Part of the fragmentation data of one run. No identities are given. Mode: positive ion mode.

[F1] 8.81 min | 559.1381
216.927;0.023
299.057;0.019
301.062;0.019
559.130;1.000

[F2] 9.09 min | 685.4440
80.947;0.060
183.091;0.052
184.891;0.065
216.920;0.052
685.436;1.000

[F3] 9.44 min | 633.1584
80.949;0.027
90.977;0.028
123.079;0.024
184.888;0.022
225.062;0.036
346.784;0.024
357.072;0.064
373.100;0.026
633.150;1.000

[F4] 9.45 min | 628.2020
167.054;0.148
223.064;0.634
224.069;0.126
225.043;0.265
267.000;0.170
281.051;0.297
282.054;0.110
285.010;0.207
286.010;0.112
297.081;0.160
299.064;0.221
301.061;0.112
341.015;0.112
355.068;1.000
356.070;0.396
357.068;0.080
359.029;0.116
361.030;0.083
371.107;0.346
429.090;0.119
626.338;0.080

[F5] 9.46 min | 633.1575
73.046;0.014
80.950;0.011
123.043;0.009
193.085;0.007
207.032;0.008
223.063;0.035
224.066;0.010
225.046;0.010
281.054;0.008
285.014;0.007
286.012;0.008
300.064;0.011
301.057;0.011
343.773;0.007
355.071;0.031
356.069;0.022
357.067;0.016
358.068;0.014
358.326;0.010
359.027;0.011
371.103;0.008
373.090;0.010
374.098;0.007
495.214;0.007
633.151;1.000

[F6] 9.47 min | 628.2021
73.047;0.110
90.978;0.043
91.057;0.064
117.963;0.042
149.045;0.045
157.002;0.040
167.057;0.081
184.891;0.060
207.030;0.071
223.064;0.322
224.064;0.099
225.044;0.119
266.998;0.174
281.049;0.150
282.052;0.085
285.011;0.354
286.008;0.115
287.005;0.052
299.061;0.347
300.072;0.058
301.062;0.051
341.016;0.114
355.070;1.000
356.069;0.278
357.069;0.162
358.067;0.065
359.031;0.135
361.029;0.090
371.101;0.119
372.102;0.042
373.088;0.055
429.085;0.106
430.095;0.039
623.031;0.038
625.037;0.045

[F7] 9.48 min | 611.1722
73.046;0.122
147.069;0.037
149.044;0.094
162.905;0.036
167.060;0.058
184.887;0.092
191.074;0.032
223.064;0.240
224.062;0.089
225.045;0.058
225.060;0.066
239.089;0.044
267.001;0.166
281.053;0.124
282.052;0.077
284.812;0.043
285.012;0.121
286.007;0.107
287.007;0.033
299.063;0.203
341.018;0.063
355.068;1.000
356.072;0.330
357.066;0.164
359.027;0.206
360.030;0.060
361.023;0.032
371.098;0.111
372.098;0.034
374.077;0.041
429.089;0.129
430.091;0.033
445.114;0.047

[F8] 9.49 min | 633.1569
148.982;0.013
223.064;0.022
299.066;0.012
356.062;0.012
357.069;0.013
359.025;0.015
371.102;0.010
400.762;0.011
633.150;1.000

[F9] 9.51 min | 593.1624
73.047;0.193
80.948;0.275
82.945;0.148
99.044;0.073
123.041;0.098
147.066;0.137
149.045;0.104
170.990;0.071
184.890;0.147
185.892;0.092
216.923;0.087
221.086;0.095
225.041;0.094
226.953;0.101
239.092;0.363
242.849;0.072
249.152;0.082
252.878;0.075
254.824;0.072
266.998;0.098
271.000;0.072
283.113;0.069
284.811;0.374
285.009;0.285
286.008;0.101
287.007;0.093
299.060;0.193
342.775;0.075
346.781;0.138
355.070;1.000
356.071;0.373
357.070;0.213
418.994;0.168
591.317;0.106
591.395;0.141
591.562;0.071

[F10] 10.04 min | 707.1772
73.047;0.010
80.948;0.008
147.120;0.008
167.056;0.007
208.889;0.007
223.064;0.026
224.064;0.008
225.057;0.014
226.950;0.008
266.996;0.008
277.180;0.011
281.052;0.008
283.052;0.009
284.815;0.010
297.081;0.007
298.079;0.008
300.070;0.010
309.134;0.008
355.068;0.040
356.073;0.031
357.069;0.036
359.066;0.011
361.034;0.017
371.099;0.009
372.112;0.007
374.099;0.008
432.084;0.008
607.389;0.008
707.171;1.000

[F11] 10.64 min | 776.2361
221.086;0.184
223.063;0.371
266.999;0.129
281.051;0.249
285.012;0.302
297.079;0.228
299.065;0.420
355.068;1.000
356.074;0.196
357.066;0.167
359.028;0.200
360.026;0.213
371.104;0.663
372.109;0.375
374.094;0.131
415.037;0.122
429.094;0.255
430.089;0.190
431.084;0.297
445.113;0.169
493.229;0.146
520.131;0.122
615.997;0.127

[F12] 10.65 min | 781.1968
107.970;0.018
149.044;0.017
163.000;0.012
216.919;0.011
223.063;0.020
224.064;0.034
226.950;0.018
281.053;0.015
282.063;0.024
285.007;0.012
297.085;0.012
299.058;0.017
300.060;0.032
301.079;0.018
302.053;0.012
311.120;0.014
342.771;0.015
355.069;0.105
356.068;0.063
357.071;0.054
359.029;0.061
360.028;0.032
371.103;0.044
372.097;0.019
373.096;0.042
417.029;0.012
430.084;0.022
431.084;0.031
446.126;0.013
779.477;0.011
781.187;1.000

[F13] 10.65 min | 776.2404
73.046;0.051
90.978;0.051
149.047;0.081
223.064;0.410
224.063;0.090
225.042;0.056
256.952;0.041
281.055;0.104
282.047;0.072
285.005;0.137
286.006;0.075
297.082;0.143
299.064;0.213
300.065;0.089
301.118;0.043
341.016;0.124
355.069;1.000
356.073;0.272
357.066;0.227
358.075;0.081
359.031;0.316
360.032;0.155
361.029;0.066
371.103;0.470
372.096;0.179
373.091;0.087
429.089;0.404
430.093;0.156
431.085;0.139
445.117;0.199
446.122;0.109
503.104;0.089

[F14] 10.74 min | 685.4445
80.947;0.098
123.044;0.053
151.071;0.069
254.897;0.059
685.436;1.000

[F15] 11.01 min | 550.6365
90.976;0.058
209.081;0.102
216.922;0.061
218.920;0.062
332.236;0.054
347.146;0.064
548.384;0.055
550.631;1.000

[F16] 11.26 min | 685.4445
80.947;0.058
132.985;0.051
158.964;0.045
216.919;0.121
218.918;0.045
223.085;0.047
307.163;0.049
329.163;0.049
685.440;1.000

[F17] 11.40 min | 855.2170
200.950;0.055
216.925;0.046
223.067;0.072
226.051;0.049
280.896;0.049
283.351;0.049
355.072;0.213
356.072;0.204
357.068;0.051
371.105;0.103
372.099;0.072
373.098;0.054
429.087;0.064
430.096;0.047
504.140;0.041
686.997;0.043
855.208;1.000

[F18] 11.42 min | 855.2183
64.980;0.038
90.978;0.075
123.040;0.029
158.966;0.031
216.926;0.049
223.063;0.038
226.948;0.119
281.055;0.041
297.080;0.039
299.067;0.039
341.018;0.045
352.888;0.031
355.068;0.177
356.070;0.155
357.070;0.088
358.065;0.052
359.034;0.079
371.100;0.079
372.101;0.057
373.094;0.061
374.108;0.043
375.082;0.029
412.854;0.029
415.037;0.032
429.101;0.032
430.083;0.043
431.091;0.086
445.128;0.028
447.116;0.073
855.208;1.000

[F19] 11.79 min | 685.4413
80.948;0.045
196.992;0.052
216.925;0.129
218.920;0.091
222.980;0.061
226.951;0.233
237.118;0.058
245.079;0.052
251.204;0.046
286.908;0.056
308.890;0.052
359.029;0.054
420.885;0.052
429.080;0.046
683.421;0.089
683.623;0.056
685.438;1.000

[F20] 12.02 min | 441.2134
64.977;0.118
80.948;1.000
82.944;0.237
90.976;0.956
107.965;0.175
117.960;0.138
121.061;0.078
123.043;0.209
132.989;0.081
137.058;0.143
139.076;0.097
158.964;0.281
161.017;0.082
177.090;0.091
179.071;0.085
179.106;0.082
181.084;0.137
184.003;0.097
184.891;0.122
184.980;0.087
193.083;0.117
197.079;0.118
208.890;0.136
226.949;0.134
235.127;0.169
237.108;0.136
238.909;0.078
293.130;0.095
295.150;0.126
307.153;0.094
311.140;0.090
315.195;0.091
382.191;0.105
438.188;0.102
438.501;0.109
439.231;0.170

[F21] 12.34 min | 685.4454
80.947;0.069
82.944;0.061
90.976;0.150
158.961;0.085
162.998;0.068
206.895;0.051
216.922;0.340
218.920;0.067
226.952;0.163
329.107;0.063
685.440;1.000

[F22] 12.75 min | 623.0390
80.949;0.102
90.977;0.166
158.961;0.108
216.921;0.448
218.919;0.089
226.952;0.241
243.941;0.076
280.893;0.082
352.961;0.081
393.970;0.071
427.186;0.085
455.988;0.087
477.993;0.171
540.009;0.521
540.997;0.116
558.015;0.169
620.449;0.117
621.407;0.077
623.031;1.000

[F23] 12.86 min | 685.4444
64.980;0.204
123.042;0.188
226.953;1.000
420.897;0.226
683.437;0.191

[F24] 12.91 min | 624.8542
82.944;0.027
90.979;0.054
119.012;0.022
132.987;0.028
158.963;0.060
216.921;0.052
218.921;0.048
226.950;0.154
237.110;0.030
311.292;0.019
347.972;0.021
352.901;0.026
413.969;0.028
455.979;0.020
476.004;0.044
477.992;0.060
497.226;0.023
540.003;0.187
541.005;0.026
558.032;0.027
621.395;0.020
622.030;1.000
623.031;0.232

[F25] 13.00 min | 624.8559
80.948;0.032
90.976;0.015
158.964;0.042
200.953;0.044
206.888;0.019
216.924;0.090
218.922;0.050
226.951;0.134
287.097;0.013
289.938;0.014
351.958;0.014
413.974;0.014
415.975;0.023
455.991;0.013
475.991;0.025
477.989;0.067
540.004;0.092
541.015;0.023
557.997;0.025
622.028;1.000
623.030;0.106

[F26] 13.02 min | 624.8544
80.948;0.031
82.945;0.031
90.979;0.054
158.964;0.075
200.951;0.038
216.924;0.091
218.920;0.035
226.951;0.116
234.895;0.017
284.904;0.017
331.947;0.025
351.964;0.019
391.970;0.020
393.972;0.031
413.978;0.033
415.968;0.015
455.983;0.027
457.968;0.015
475.991;0.017
477.991;0.077
478.994;0.015
540.009;0.097
558.018;0.054
602.021;0.015
622.029;1.000
623.033;0.180

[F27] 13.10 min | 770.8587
90.977;0.062
158.964;0.097
179.003;0.059
200.951;0.086
216.922;0.066
226.951;1.000
228.964;0.036
252.128;0.031
261.935;0.036
294.939;0.089
336.922;0.032
342.866;0.033
362.929;0.227
371.831;0.035
420.875;0.035
430.866;0.031
430.914;0.217
432.913;0.036
498.916;0.042
566.892;0.044

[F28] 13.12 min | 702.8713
90.976;0.114
158.963;0.151
200.952;0.031
216.925;0.022
226.951;1.000
227.959;0.035
280.895;0.016
294.939;0.059
362.927;0.249
363.859;0.016
430.911;0.067
478.834;0.016
551.336;0.020
607.395;0.025

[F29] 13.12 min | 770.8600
90.977;0.068
158.964;0.123
179.000;0.028
200.951;0.025
216.921;0.053
226.951;1.000
232.914;0.028
280.897;0.024
292.960;0.023
294.940;0.078
298.866;0.048
336.927;0.072
362.925;0.344
410.849;0.026
430.915;0.262
431.920;0.027
472.898;0.028
498.912;0.026
566.890;0.032
702.867;0.032

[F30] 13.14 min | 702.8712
64.977;0.019
90.976;0.050
158.964;0.143
200.949;0.026
216.923;0.042
218.917;0.015
226.952;1.000
227.955;0.036
228.954;0.018
280.909;0.015
294.882;0.016
294.937;0.063
295.941;0.027
362.928;0.200
368.882;0.013
430.915;0.132
432.911;0.014
437.189;0.016
498.904;0.032

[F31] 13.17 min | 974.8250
90.979;0.047
158.962;0.054
200.951;0.042
217.055;0.031
226.952;1.000
242.926;0.085
294.935;0.041
324.184;0.031
336.930;0.041
352.894;0.035
362.928;0.601
363.927;0.032
430.915;0.970
431.920;0.090
432.852;0.035
432.918;0.074
498.898;0.344
499.905;0.054
566.829;0.035
566.884;0.305
567.887;0.073
568.899;0.051
634.876;0.215
702.865;0.097
703.873;0.036
708.825;0.047
770.849;0.061
838.837;0.094
906.822;0.042

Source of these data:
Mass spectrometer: maXis
This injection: run type: blank
Dataset: IBD Severity Part 2 Human Samples
MassIVE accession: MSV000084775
